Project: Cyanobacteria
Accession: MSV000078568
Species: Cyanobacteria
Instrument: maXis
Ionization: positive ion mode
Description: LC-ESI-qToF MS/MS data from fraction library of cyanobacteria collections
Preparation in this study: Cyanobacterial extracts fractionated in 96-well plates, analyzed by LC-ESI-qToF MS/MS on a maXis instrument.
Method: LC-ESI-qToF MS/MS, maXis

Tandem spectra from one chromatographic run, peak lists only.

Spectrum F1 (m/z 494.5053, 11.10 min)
184.8927 14
221.9140 14
226.9523 100
242.1937 17
254.2949 13
268.2952 13
294.9524 22
360.8835 15
362.9258 23
373.1944 13
396.1745 15
437.2423 15
453.8024 15
455.1284 14
455.3134 85
456.3216 41
490.0050 13
492.3060 19

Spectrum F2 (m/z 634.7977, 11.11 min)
139.1071 10
158.9632 30
177.1165 12
226.9528 81
265.9615 16
266.0764 10
273.2101 11
294.9371 17
362.9258 100
363.9269 15
430.9150 88
431.9199 17
469.9298 10
471.0026 11
498.9016 35
499.9013 14
569.3111 17
571.3284 13

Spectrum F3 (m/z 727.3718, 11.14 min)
156.1418 26
173.1272 27
184.8947 29
215.1235 28
226.9507 100
252.8818 28
489.1620 26
501.3029 25
522.9536 24
524.8264 39
563.4720 27
566.9305 24
592.8102 64
598.3052 28
657.3647 51
685.4326 42
686.4333 74
725.4372 32

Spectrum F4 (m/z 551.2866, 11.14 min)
175.1152 30
177.1118 22
199.0965 19
210.1121 25
254.2762 24
255.2896 19
284.1154 20
298.3171 21
382.1928 22
465.2446 21
481.2576 100
507.2628 26
507.3417 27
519.8000 21
520.8259 27
549.2311 21
549.3395 77
549.4155 24

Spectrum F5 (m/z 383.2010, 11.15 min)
104.9833 8
147.0255 9
203.0897 8
217.1048 10
218.0788 9
227.0896 9
231.1170 14
234.1067 8
245.1307 8
259.1439 10
315.2078 13
316.2088 15
317.2027 12
342.2184 100
343.2282 27
344.2199 44
345.2240 12
381.3140 10

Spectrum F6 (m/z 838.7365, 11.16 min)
158.9641 28
226.9513 100
227.1981 11
265.9616 8
291.8830 8
325.0662 8
362.9185 22
430.9078 20
438.2271 8
481.1794 8
498.9009 12
566.8893 25
634.8802 17
654.9176 9
689.3545 8
702.8064 8
702.8627 20
770.8412 11

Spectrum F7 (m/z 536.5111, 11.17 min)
108.0798 34
127.0701 34
150.1499 36
226.9538 42
265.9659 51
284.2976 100
287.8341 36
318.7971 51
326.3412 41
329.2562 46
401.9252 36
470.3233 75
471.7958 34
492.5550 43
520.2899 35
528.3328 53
528.3740 41
533.3538 51

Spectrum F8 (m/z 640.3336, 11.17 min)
212.0579 31
226.9513 52
241.1841 31
265.9548 31
283.2616 49
283.3209 31
284.2629 33
300.9557 31
384.0312 32
406.9199 34
419.2224 42
419.2711 36
469.9263 49
534.3561 31
546.5841 38
569.3072 100
570.3179 50
605.3939 36

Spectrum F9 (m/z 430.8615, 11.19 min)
158.9641 27
167.0279 4
201.0721 4
226.9515 100
227.0410 4
227.9583 5
252.8707 3
254.2756 4
294.9374 8
320.8632 4
365.0403 3
365.1088 4
415.2474 8
428.3542 4
429.1724 7
429.2380 5
429.2772 5
429.3138 18

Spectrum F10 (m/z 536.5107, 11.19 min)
129.9485 29
162.9456 35
200.9508 56
226.9531 42
247.2386 31
265.9584 100
270.3136 29
284.2932 69
297.0768 36
324.3161 32
330.8463 38
333.9704 29
333.9995 33
418.2536 41
481.2657 30
504.0975 31
507.3063 29
520.5735 29

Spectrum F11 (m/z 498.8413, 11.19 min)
158.9622 10
175.0173 6
197.9771 5
226.9492 100
228.9552 7
257.1078 6
295.0906 5
362.9265 29
364.9339 5
368.2757 7
455.3116 14
456.3131 15
463.2921 5
495.5671 8
496.2907 9
496.3838 6
497.2754 10
497.3190 9

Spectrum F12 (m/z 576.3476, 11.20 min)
158.9691 10
226.9487 16
251.0463 15
307.1074 56
308.1144 12
363.1693 63
364.1624 15
419.2375 28
475.2961 76
476.2888 19
512.4156 11
520.3521 100
521.3543 23
522.3574 14
563.2296 9
573.3510 13
573.8383 10
574.3453 13
